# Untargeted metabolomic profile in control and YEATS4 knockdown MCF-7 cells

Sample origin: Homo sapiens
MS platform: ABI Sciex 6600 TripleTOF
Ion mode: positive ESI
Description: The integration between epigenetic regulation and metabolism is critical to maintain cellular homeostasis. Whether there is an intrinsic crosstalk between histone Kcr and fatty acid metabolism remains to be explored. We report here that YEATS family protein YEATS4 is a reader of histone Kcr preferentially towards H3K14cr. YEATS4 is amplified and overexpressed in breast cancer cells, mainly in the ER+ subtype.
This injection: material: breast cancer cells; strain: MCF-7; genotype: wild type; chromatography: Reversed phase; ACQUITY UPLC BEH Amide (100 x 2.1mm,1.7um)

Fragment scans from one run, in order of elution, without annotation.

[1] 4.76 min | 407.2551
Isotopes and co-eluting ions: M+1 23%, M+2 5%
(85.0292, 8); (145.0536, 5); (204.1307, 100)

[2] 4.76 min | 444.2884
(85.0318, 9); (145.0536, 5); (204.1287, 100); (241.1567, 6)

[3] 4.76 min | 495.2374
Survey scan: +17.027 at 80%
(85.0356, 18); (99.9407, 18); (120.0830, 18); (198.0940, 36); (202.0778, 36); (204.1347, 100); (216.0977, 36); (241.1676, 55); (392.2131, 36); (435.0847, 55)

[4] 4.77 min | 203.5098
(60.0818, 4); (85.0318, 100)

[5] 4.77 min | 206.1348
(60.0829, 8); (85.0305, 100); (86.0339, 28); (87.0353, 51)

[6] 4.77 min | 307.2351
(85.0292, 5); (104.1096, 100)

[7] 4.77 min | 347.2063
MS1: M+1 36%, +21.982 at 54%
(86.0991, 100); (102.0564, 4); (104.1082, 6); (157.9694, 4); (215.1463, 4)

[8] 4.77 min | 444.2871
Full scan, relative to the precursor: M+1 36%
(85.0292, 5); (204.1287, 100); (241.1676, 11)

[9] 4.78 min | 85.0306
(41.0407, 6); (42.0343, 100); (43.0195, 10); (44.0161, 5); (44.9977, 26); (53.0141, 5); (57.0353, 17); (67.0163, 5); (68.0522, 5); (85.0291, 17)

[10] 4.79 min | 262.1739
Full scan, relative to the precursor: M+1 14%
(59.0503, 6); (60.0818, 5); (85.0304, 100); (144.1056, 4); (145.0536, 5); (262.1738, 3)

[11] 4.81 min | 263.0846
(59.0493, 11); (60.0818, 7); (85.0305, 100); (86.0326, 66); (101.0100, 5); (143.0230, 4); (145.0555, 4); (146.0558, 6); (163.9729, 4); (263.0851, 12)

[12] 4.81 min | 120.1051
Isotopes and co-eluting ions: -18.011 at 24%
(43.0205, 12); (58.0663, 100); (59.0752, 58); (60.0818, 11); (74.0971, 5); (77.0412, 17); (91.0601, 4); (102.0934, 90); (103.0556, 16); (120.1078, 5)

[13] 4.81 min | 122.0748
(41.0407, 20); (42.0371, 20); (51.0255, 20); (52.9640, 20); (56.0505, 60); (57.0322, 40); (58.0695, 60); (59.0784, 20); (77.0387, 40); (102.0934, 100)

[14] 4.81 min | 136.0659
(42.0352, 5); (55.0314, 7); (65.0385, 31); (77.0412, 10); (91.0574, 91); (92.0255, 12); (107.0541, 13); (109.0129, 12); (119.0382, 100); (136.0642, 48)

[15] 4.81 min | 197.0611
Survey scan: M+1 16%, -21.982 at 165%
(40.9624, 33); (55.9832, 33); (56.9664, 67); (58.9208, 33); (70.0657, 67); (70.9567, 33); (72.0727, 33); (114.9538, 67); (119.0366, 100); (151.0936, 67)

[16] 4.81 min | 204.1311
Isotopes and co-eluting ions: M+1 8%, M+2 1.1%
(60.0818, 4); (85.0318, 100)

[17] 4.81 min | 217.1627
(85.0318, 100)

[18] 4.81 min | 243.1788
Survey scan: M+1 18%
(58.0674, 10); (72.0822, 5); (84.0833, 6); (98.0976, 4); (171.1510, 5); (197.1696, 100); (243.1799, 51)

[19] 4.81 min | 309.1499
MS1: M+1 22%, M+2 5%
(122.0749, 48); (140.0569, 4); (170.0698, 100); (188.0808, 41)

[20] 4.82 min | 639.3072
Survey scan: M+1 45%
(81.0480, 4); (122.0764, 42); (140.0553, 5); (170.0716, 100); (188.0808, 49)

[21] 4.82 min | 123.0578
(41.0290, 30); (42.0352, 100); (53.0386, 8); (55.0219, 4); (77.0423, 22); (78.0360, 20); (80.0514, 63); (82.0593, 12); (95.0536, 8); (123.0564, 8)

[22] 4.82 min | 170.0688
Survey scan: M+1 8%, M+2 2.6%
(65.0407, 17); (86.0194, 12); (97.0120, 9); (99.0281, 9); (124.0922, 9); (135.0707, 9); (138.0465, 12); (139.0490, 100); (152.0571, 16); (170.0677, 22)

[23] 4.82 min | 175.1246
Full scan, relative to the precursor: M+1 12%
(43.0204, 6); (44.0496, 6); (60.0567, 13); (65.0418, 4); (70.0668, 100); (71.0501, 6); (72.0809, 8); (76.0427, 10); (84.0831, 6); (116.0758, 6)

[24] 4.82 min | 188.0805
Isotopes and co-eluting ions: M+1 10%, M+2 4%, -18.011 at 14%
(58.9963, 10); (65.0407, 16); (70.0668, 10); (99.0267, 25); (106.0674, 14); (107.0728, 23); (139.0506, 100); (140.0567, 27); (152.0537, 54); (170.0713, 81)

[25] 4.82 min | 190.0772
(58.0662, 33); (60.0567, 33); (69.0716, 67); (70.0668, 33); (91.0599, 67); (139.0523, 67); (141.0531, 67); (152.0571, 67); (170.0732, 67); (172.0620, 100)

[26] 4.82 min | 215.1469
(42.0343, 3); (70.0680, 8); (72.0821, 100); (73.0686, 3); (98.9791, 13); (112.9284, 5); (116.0758, 3); (141.0447, 3); (154.9423, 5); (172.9462, 3)

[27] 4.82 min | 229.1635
(58.0716, 10); (70.0668, 100); (72.0809, 19); (81.9995, 15); (86.0990, 34); (114.0663, 15); (116.0728, 19); (142.0915, 38); (146.9248, 19); (229.1599, 24)

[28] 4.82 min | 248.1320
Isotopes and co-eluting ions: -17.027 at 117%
(49.9648, 33); (64.9285, 67); (67.9803, 33); (70.0668, 100); (78.9949, 33); (81.9957, 33); (85.0317, 100); (102.9541, 67); (113.0703, 100); (114.0588, 67)

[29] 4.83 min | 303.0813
(56.9631, 15); (70.0656, 15); (85.0317, 15); (86.0977, 57); (92.8916, 15); (116.0743, 22); (127.0386, 100); (143.1186, 15); (154.0252, 15); (188.0208, 22)

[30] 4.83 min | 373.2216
(70.0680, 86); (86.1003, 59); (127.0957, 30); (143.1186, 15); (155.0840, 100); (160.0427, 15); (171.1213, 15); (214.9648, 15); (219.1347, 15); (268.1810, 23)

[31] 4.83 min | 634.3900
(62.9853, 3); (155.0840, 7); (160.0356, 7); (176.0091, 3); (207.1980, 3); (219.1430, 3); (236.0162, 3); (617.3517, 7); (632.4440, 7); (634.3893, 100)

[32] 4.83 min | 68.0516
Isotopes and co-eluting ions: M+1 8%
(40.0243, 29); (41.0389, 67); (42.0324, 33); (44.5595, 33); (51.6255, 33); (54.0112, 33); (54.7003, 33); (57.1999, 33); (60.5719, 33); (68.0510, 100)

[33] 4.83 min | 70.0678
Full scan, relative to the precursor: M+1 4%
(41.0398, 7); (42.0343, 3); (43.0554, 9); (44.0515, 9); (51.0234, 1); (53.0386, 2); (54.0081, 1); (68.0510, 7); (70.0668, 100)

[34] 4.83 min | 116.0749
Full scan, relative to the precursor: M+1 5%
(70.0703, 100)

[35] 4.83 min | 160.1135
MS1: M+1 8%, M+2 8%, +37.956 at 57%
(70.0668, 100)

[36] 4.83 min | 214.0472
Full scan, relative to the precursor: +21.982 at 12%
(54.9875, 11); (56.9663, 5); (70.0668, 34); (98.9763, 100); (105.9980, 5); (136.0132, 10); (152.0069, 3); (154.0235, 5)

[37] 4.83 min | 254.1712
(43.0075, 13); (70.0680, 53); (98.0613, 67); (98.9763, 67); (136.0132, 40); (154.0217, 27); (167.1225, 67); (193.1035, 27); (194.1361, 27); (195.1124, 100)

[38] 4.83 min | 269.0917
(56.9663, 18); (70.0680, 33); (72.9641, 8); (110.0747, 11); (136.0115, 47); (152.0086, 21); (154.0235, 100); (172.0288, 11); (251.0819, 11); (269.0909, 40)

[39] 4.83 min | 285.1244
(52.9813, 11); (56.9652, 22); (70.0668, 11); (95.1303, 22); (136.0148, 22); (152.0069, 22); (152.1958, 22); (153.0483, 22); (154.0217, 100); (285.1215, 22)

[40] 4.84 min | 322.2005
(54.0495, 11); (60.0567, 21); (70.0680, 32); (96.0482, 21); (120.0860, 100); (158.1018, 21); (175.1265, 43); (190.1019, 21); (305.1727, 21); (322.2015, 21)

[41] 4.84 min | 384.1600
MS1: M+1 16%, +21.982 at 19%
(70.0680, 4); (116.0758, 5); (136.0132, 3); (154.0217, 11); (251.0908, 4); (269.0932, 100); (287.1017, 7)

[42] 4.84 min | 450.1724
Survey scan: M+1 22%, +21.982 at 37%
(70.0680, 6); (116.0743, 8); (136.0066, 6); (154.0182, 8); (220.0343, 11); (228.0550, 6); (251.0708, 6); (269.0955, 62); (275.0926, 21); (335.1028, 100)

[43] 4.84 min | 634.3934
(46.9019, 2); (160.0373, 5); (161.0399, 2); (192.9063, 2); (209.0247, 2); (220.0322, 2); (258.0147, 2); (258.2179, 2); (335.1131, 10); (634.3929, 100)

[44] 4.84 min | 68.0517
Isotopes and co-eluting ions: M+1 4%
(40.9164, 21); (41.0424, 75); (42.0378, 25); (45.0382, 21); (45.9987, 21); (53.6647, 25); (59.8901, 25); (61.5932, 25); (63.0276, 25); (68.0544, 100)

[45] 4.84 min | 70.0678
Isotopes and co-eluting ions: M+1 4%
(41.0397, 8); (42.0360, 2); (43.0563, 10); (44.0496, 2); (53.0406, 3); (68.0509, 7); (70.0667, 100)

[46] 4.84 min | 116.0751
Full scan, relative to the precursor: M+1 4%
(43.0554, 3); (70.0714, 100)

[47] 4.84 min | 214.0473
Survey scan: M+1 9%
(70.0667, 100); (98.9776, 7)

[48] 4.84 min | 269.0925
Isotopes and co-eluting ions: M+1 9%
(56.9662, 13); (70.0667, 57); (72.9628, 8); (84.9603, 6); (98.9762, 6); (105.9992, 9); (136.0097, 48); (152.0049, 15); (154.0215, 100); (172.0341, 13)

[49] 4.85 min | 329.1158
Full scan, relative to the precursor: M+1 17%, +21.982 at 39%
(70.0667, 43); (98.9790, 20); (136.0113, 9); (154.0232, 51); (168.0355, 7); (172.0359, 10); (214.0444, 100); (223.0840, 7); (251.0749, 7); (269.0928, 68)

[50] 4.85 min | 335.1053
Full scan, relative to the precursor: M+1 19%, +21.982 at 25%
(70.0678, 31); (72.9640, 31); (116.0742, 46); (147.9894, 61); (154.0250, 46); (202.0294, 46); (214.0423, 76); (220.0340, 100); (269.0859, 46); (275.0898, 46)

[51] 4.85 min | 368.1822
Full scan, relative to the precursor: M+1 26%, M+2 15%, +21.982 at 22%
(70.0667, 5); (116.0726, 5); (207.1027, 6); (235.1013, 16); (253.1121, 100); (271.1253, 10)

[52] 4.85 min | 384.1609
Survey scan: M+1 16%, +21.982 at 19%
(116.0711, 4); (154.0215, 7); (269.0905, 100); (287.0989, 4)

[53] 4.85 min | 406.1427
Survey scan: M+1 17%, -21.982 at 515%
(154.0232, 3); (269.0905, 43); (287.1036, 4); (291.0726, 100); (309.0883, 4)

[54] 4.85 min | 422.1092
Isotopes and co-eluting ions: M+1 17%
(66.0635, 4); (70.0655, 4); (76.0169, 4); (116.0711, 13); (269.0997, 9); (291.0726, 54); (307.0533, 13); (325.0528, 13); (406.1301, 13); (422.1078, 100)

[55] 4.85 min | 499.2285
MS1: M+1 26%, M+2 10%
(116.0711, 3); (269.0882, 100); (287.1036, 8); (292.0925, 3); (353.1150, 3); (366.2331, 3); (384.1630, 22); (422.1020, 8)

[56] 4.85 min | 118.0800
(42.0351, 5); (55.0562, 100); (56.0513, 6); (57.0596, 21); (58.0661, 12); (59.0502, 3); (70.0678, 37); (71.0690, 5); (72.0832, 69)

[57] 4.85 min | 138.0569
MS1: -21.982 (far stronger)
(42.0351, 10); (55.0531, 62); (56.0492, 19); (57.0596, 29); (58.0651, 29); (67.0300, 10); (70.0678, 55); (71.0690, 10); (72.0808, 100); (118.0906, 19)

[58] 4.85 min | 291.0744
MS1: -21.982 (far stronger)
(64.9635, 50); (105.0378, 50); (124.8493, 50); (138.9709, 50); (159.0342, 100); (168.0009, 50); (173.7879, 50); (175.9884, 50); (191.9917, 50); (194.0144, 50)

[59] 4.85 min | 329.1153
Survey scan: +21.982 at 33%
(70.0643, 29); (98.9804, 13); (136.0113, 6); (154.0215, 31); (168.0355, 7); (196.0339, 6); (214.0464, 100); (223.0818, 6); (251.0838, 10); (269.0859, 64)

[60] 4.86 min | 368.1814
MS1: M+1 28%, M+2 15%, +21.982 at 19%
(70.0655, 3); (116.0696, 3); (207.1128, 4); (235.1078, 8); (253.1121, 100); (269.0859, 5); (271.1253, 8)

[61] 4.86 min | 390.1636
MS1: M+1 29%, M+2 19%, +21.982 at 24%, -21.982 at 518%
(116.0726, 8); (138.0397, 5); (160.0424, 8); (178.0376, 5); (235.0970, 8); (253.1121, 50); (271.1253, 10); (275.0945, 100); (284.1418, 5); (293.1070, 8)

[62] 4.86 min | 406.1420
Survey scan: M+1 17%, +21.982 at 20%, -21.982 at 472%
(275.0968, 4); (291.0750, 100); (309.0858, 6)

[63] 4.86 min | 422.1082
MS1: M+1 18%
(44.9703, 3); (116.0696, 10); (237.2438, 7); (269.0859, 10); (291.0702, 30); (299.8656, 7); (307.0385, 13); (309.0809, 7); (325.0554, 10); (422.1020, 100)

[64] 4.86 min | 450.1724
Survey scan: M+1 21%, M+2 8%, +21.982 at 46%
(70.0667, 4); (160.0389, 4); (220.0319, 8); (269.0905, 6); (274.0815, 4); (275.0922, 34); (317.0904, 8); (335.0971, 100); (364.7903, 4); (422.1078, 8)

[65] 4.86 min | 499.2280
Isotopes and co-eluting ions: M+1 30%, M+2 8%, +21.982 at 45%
(116.0742, 9); (269.0928, 100); (287.1036, 6); (335.0894, 4); (384.1493, 22)

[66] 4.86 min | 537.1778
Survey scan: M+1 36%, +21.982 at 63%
(269.0882, 14); (281.0587, 4); (282.0610, 8); (384.1658, 4); (422.1106, 100); (440.1197, 4)

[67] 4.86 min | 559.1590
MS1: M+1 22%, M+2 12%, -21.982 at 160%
(138.0529, 4); (160.0371, 4); (269.0928, 21); (281.0635, 4); (291.0774, 4); (384.1575, 60); (422.1078, 16); (440.1108, 4); (444.1385, 4); (559.1569, 100)

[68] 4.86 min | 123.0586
(41.0263, 13); (42.0352, 100); (43.9639, 4); (54.0371, 9); (77.0436, 13); (78.0410, 13); (80.0539, 47); (81.0479, 56); (82.0581, 9); (95.0646, 13)

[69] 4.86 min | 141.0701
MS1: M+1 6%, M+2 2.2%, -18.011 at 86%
(54.0371, 4); (68.0511, 12); (81.0466, 100); (95.0618, 31); (123.0549, 4)

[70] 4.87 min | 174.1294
(43.0186, 14); (45.0335, 19); (46.0655, 24); (70.0668, 100); (71.0632, 59); (81.0466, 48); (87.0444, 93); (95.0660, 14); (101.0211, 28); (116.0759, 24)

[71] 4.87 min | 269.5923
(56.9684, 25); (68.0522, 13); (70.0668, 100); (71.0525, 13); (81.0719, 13); (136.0099, 51); (152.0087, 25); (154.0200, 51); (155.0315, 25); (172.9481, 25)

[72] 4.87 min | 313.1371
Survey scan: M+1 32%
(70.0656, 29); (91.0532, 14); (116.0713, 21); (117.0758, 14); (139.0308, 14); (154.0218, 14); (155.0158, 14); (172.0621, 14); (198.0722, 100); (253.1193, 41)

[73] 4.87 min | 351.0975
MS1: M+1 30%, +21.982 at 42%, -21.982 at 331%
(70.0644, 19); (116.0729, 19); (117.0713, 9); (120.0352, 9); (154.0218, 19); (236.0271, 54); (253.1059, 19); (291.0731, 100); (293.0810, 19); (308.1507, 19)

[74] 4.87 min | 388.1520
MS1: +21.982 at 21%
(55.0073, 11); (57.0703, 11); (70.0656, 21); (71.0857, 11); (83.0503, 11); (86.0951, 11); (101.0649, 21); (111.0427, 32); (129.0583, 53); (273.0801, 100)

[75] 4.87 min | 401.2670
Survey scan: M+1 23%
(70.0656, 25); (72.0821, 13); (86.1003, 38); (116.0744, 25); (158.1018, 13); (175.1210, 34); (208.1520, 13); (227.1476, 13); (271.1814, 31); (401.2712, 100)

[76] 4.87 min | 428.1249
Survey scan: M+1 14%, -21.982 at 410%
(116.0744, 15); (138.0548, 6); (144.1123, 6); (160.0392, 33); (198.0682, 19); (253.1081, 100); (271.1281, 6); (276.1519, 6); (368.1808, 43); (428.1298, 15)

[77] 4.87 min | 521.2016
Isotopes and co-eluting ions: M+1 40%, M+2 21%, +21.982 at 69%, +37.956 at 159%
(77.9728, 5); (83.9608, 5); (116.0698, 5); (138.0565, 10); (253.1170, 10); (291.0779, 67); (309.0889, 10); (406.1337, 100); (428.1414, 10); (521.1992, 10)

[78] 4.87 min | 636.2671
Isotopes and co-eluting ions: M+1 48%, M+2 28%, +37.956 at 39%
(67.9931, 11); (87.8698, 11); (123.1485, 11); (157.9111, 11); (160.0427, 22); (184.8967, 11); (406.1252, 100); (413.0537, 22); (521.1895, 89); (576.1437, 22)

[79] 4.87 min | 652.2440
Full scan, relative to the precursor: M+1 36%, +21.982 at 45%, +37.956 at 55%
(62.0309, 8); (72.0439, 8); (74.1042, 8); (102.0819, 8); (110.0807, 8); (133.0012, 8); (406.1337, 15); (422.1114, 100); (521.1992, 15); (537.1693, 30)

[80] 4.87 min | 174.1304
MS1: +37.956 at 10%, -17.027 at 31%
(43.0195, 21); (46.0674, 84); (57.0459, 36); (69.0366, 21); (70.0668, 75); (71.0620, 100); (86.0651, 21); (87.0470, 83); (88.0899, 21); (101.0197, 36)

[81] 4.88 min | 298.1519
(58.9952, 33); (70.0680, 33); (71.0584, 33); (72.9594, 33); (87.0457, 67); (91.0948, 33); (98.9792, 100); (114.0558, 33); (116.0744, 67); (156.0428, 67)

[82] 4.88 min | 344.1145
(70.0656, 27); (94.0683, 27); (98.9889, 68); (116.0789, 27); (122.0623, 27); (124.0109, 27); (150.0639, 54); (168.0704, 27); (188.0112, 100); (303.0871, 41)

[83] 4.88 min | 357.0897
(70.0656, 33); (132.8489, 33); (146.0505, 33); (147.0782, 33); (160.0356, 67); (173.0997, 33); (176.0260, 67); (180.0633, 33); (244.1382, 67); (357.0934, 100)

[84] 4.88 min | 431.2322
(51.9278, 8); (54.0619, 8); (116.0759, 100); (138.0614, 15); (199.1139, 15); (201.1019, 15); (217.1255, 15); (256.1198, 15); (298.1529, 46); (380.0540, 15)

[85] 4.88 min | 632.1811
(57.9999, 25); (116.0850, 25); (136.9622, 25); (160.0374, 50); (172.9740, 25); (191.1109, 25); (213.2498, 25); (230.0608, 25); (230.2271, 25); (517.1164, 100)

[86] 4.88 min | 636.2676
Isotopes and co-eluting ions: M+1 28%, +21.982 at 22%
(54.9802, 17); (88.0952, 17); (100.9279, 17); (140.0219, 17); (160.0410, 17); (258.7738, 17); (261.8075, 17); (291.0755, 17); (406.1365, 84); (521.1992, 100)

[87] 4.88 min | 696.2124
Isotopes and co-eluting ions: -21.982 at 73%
(77.0078, 33); (96.9013, 33); (103.0940, 33); (131.8755, 33); (142.9976, 33); (179.9954, 33); (428.1240, 67); (487.4683, 67); (521.2023, 100); (581.1605, 67)

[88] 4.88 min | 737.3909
(140.9630, 9); (151.1626, 9); (157.8704, 9); (159.9734, 9); (160.1779, 9); (227.9617, 9); (234.0427, 9); (443.3755, 19); (680.3348, 19); (737.3960, 100)

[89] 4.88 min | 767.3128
(107.1194, 50); (200.0490, 50); (213.9708, 50); (222.0361, 50); (229.9926, 50); (230.7498, 50); (256.0995, 50); (263.1281, 50); (593.0618, 100); (737.4189, 100)

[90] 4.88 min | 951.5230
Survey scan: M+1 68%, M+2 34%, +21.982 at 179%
(50.9251, 100); (308.9727, 100); (313.3035, 100); (322.9740, 100); (362.9626, 100); (415.0727, 100); (441.2061, 100); (601.0114, 100); (646.2959, 100); (679.1000, 100)

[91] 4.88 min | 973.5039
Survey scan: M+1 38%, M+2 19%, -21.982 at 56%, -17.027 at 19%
(77.9715, 11); (83.9196, 11); (112.9016, 11); (153.8805, 11); (186.2118, 11); (232.0796, 11); (245.1516, 11); (257.1396, 11); (951.5260, 22); (973.5005, 100)

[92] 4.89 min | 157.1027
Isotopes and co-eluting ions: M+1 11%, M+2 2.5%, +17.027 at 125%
(42.0369, 6); (70.0679, 100); (98.9790, 4); (116.0757, 8)

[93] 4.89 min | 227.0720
(42.0315, 20); (45.9910, 40); (70.0679, 100); (74.9278, 20); (81.0718, 40); (84.0482, 20); (91.0611, 20); (95.0247, 40); (97.9540, 20); (112.0548, 60)

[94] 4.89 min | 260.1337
(54.9854, 4); (56.0450, 4); (70.0655, 11); (72.0832, 4); (84.0482, 4); (86.0584, 4); (98.9790, 100); (112.0488, 7); (116.0727, 4); (130.0531, 7)

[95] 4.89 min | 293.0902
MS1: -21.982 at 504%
(45.0486, 50); (71.9448, 50); (77.9851, 50); (92.9741, 50); (98.9762, 100); (112.9432, 50); (114.0857, 50); (122.0745, 100); (170.0601, 100); (206.0019, 100)

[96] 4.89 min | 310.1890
(70.0667, 89); (122.0761, 61); (123.0766, 47); (154.0215, 29); (170.0656, 97); (171.0715, 100); (188.0841, 43); (189.0800, 47); (213.1305, 68); (269.0929, 48)

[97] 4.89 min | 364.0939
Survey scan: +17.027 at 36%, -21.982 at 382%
(70.0679, 50); (116.0712, 75); (122.0730, 100); (126.0567, 50); (130.9361, 50); (170.0675, 75); (171.0715, 100); (189.0858, 75); (213.1305, 75); (261.0573, 75)

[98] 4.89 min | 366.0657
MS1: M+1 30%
(70.0679, 51); (116.0742, 100); (287.8376, 5); (325.0630, 7)

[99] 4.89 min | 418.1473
(56.9981, 10); (70.0667, 10); (74.9923, 10); (77.0151, 10); (86.1015, 21); (116.0727, 42); (117.1258, 10); (188.0128, 21); (303.0818, 100); (321.0845, 21)

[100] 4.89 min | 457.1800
(116.0742, 13); (183.0512, 46); (227.0456, 32); (239.0700, 19); (281.1012, 13); (283.9240, 13); (298.1136, 100); (303.0842, 13); (342.1105, 73); (439.1974, 13)

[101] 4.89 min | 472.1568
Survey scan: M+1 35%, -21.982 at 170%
(44.0552, 18); (58.0362, 18); (70.0667, 18); (71.0714, 18); (84.8761, 18); (166.9007, 35); (291.0703, 53); (298.1184, 35); (357.0982, 100); (457.1939, 35)

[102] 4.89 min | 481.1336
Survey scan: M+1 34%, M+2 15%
(70.0655, 8); (116.0742, 100)

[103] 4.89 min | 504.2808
(50.0751, 8); (70.0679, 16); (72.0486, 8); (80.8795, 8); (99.0307, 8); (101.0846, 16); (116.0757, 40); (175.1244, 16); (269.0952, 16); (504.2787, 100)

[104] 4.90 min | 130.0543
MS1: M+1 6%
(41.0415, 27); (42.0351, 7); (43.0102, 7); (56.0503, 39); (57.0692, 7); (68.0533, 7); (70.0667, 100); (74.1053, 7); (84.0470, 89); (104.8766, 13)

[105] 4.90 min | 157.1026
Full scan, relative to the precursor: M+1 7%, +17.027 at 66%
(42.0342, 11); (70.0655, 100)

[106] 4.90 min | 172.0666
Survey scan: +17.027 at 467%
(43.0194, 9); (51.0273, 5); (55.0563, 5); (56.0514, 5); (57.0150, 5); (70.0655, 40); (83.0629, 5); (84.0470, 100); (85.0303, 5); (130.0531, 9)

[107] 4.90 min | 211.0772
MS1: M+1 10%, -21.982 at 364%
(40.0304, 86); (59.0491, 100); (73.0541, 86); (81.9396, 86); (84.0431, 100); (86.9460, 86); (88.9227, 86); (90.8708, 86); (92.0657, 86); (124.0373, 100)

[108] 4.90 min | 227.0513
(69.0762, 20); (70.0714, 40); (84.0495, 40); (85.0044, 40); (95.0617, 20); (97.9735, 20); (98.9468, 20); (103.0096, 40); (112.0563, 100); (126.0252, 40)

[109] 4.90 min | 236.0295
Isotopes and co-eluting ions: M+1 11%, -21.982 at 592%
(44.0393, 16); (56.9684, 100); (65.9676, 16); (83.9581, 16); (84.9733, 16); (105.9993, 32); (131.0551, 32); (136.0114, 64); (149.0617, 32); (154.0250, 32)

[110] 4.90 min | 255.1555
(56.9662, 12); (70.0667, 50); (72.0856, 12); (98.9762, 100); (110.0731, 82); (136.0097, 19); (154.0233, 26); (156.0830, 24); (168.0392, 15); (214.0444, 27)

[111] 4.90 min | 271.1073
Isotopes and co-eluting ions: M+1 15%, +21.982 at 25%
(56.9684, 40); (70.0667, 60); (71.9448, 20); (72.9604, 60); (98.9776, 60); (126.0283, 40); (136.0130, 60); (154.0250, 60); (156.0373, 100); (176.1022, 40)

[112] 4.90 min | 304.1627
(70.0667, 37); (84.0482, 4); (116.0742, 100); (130.0531, 17)

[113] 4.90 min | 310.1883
(70.0667, 100); (98.0625, 18); (116.0727, 49); (122.0730, 33); (123.0766, 30); (170.0675, 50); (171.0715, 67); (188.0783, 28); (189.0838, 33); (213.1284, 78)

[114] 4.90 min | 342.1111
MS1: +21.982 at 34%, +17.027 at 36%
(70.0667, 55); (97.9943, 33); (116.0727, 55); (122.0745, 22); (123.0812, 22); (124.0122, 33); (170.0711, 22); (171.0733, 22); (183.0473, 100); (213.1325, 44)

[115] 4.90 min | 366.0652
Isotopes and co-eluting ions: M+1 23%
(70.0667, 35); (116.0727, 100); (183.0531, 3)

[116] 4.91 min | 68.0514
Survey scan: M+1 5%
(40.0207, 40); (41.0424, 60); (42.0370, 20); (46.9337, 17); (48.9488, 17); (52.7585, 20); (54.0123, 17); (54.9042, 17); (56.6961, 17); (68.0499, 100)

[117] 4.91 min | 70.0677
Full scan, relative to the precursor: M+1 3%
(41.0379, 5); (42.0370, 1); (43.0554, 12); (44.0534, 2); (53.0396, 3); (54.0339, 1); (68.0522, 11); (70.0667, 100)

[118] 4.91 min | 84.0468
(40.9192, 17); (41.0379, 60); (42.0361, 100); (43.0185, 80); (53.0406, 20); (53.9957, 20); (56.0504, 80); (68.0522, 20); (70.0703, 60); (84.0470, 60)
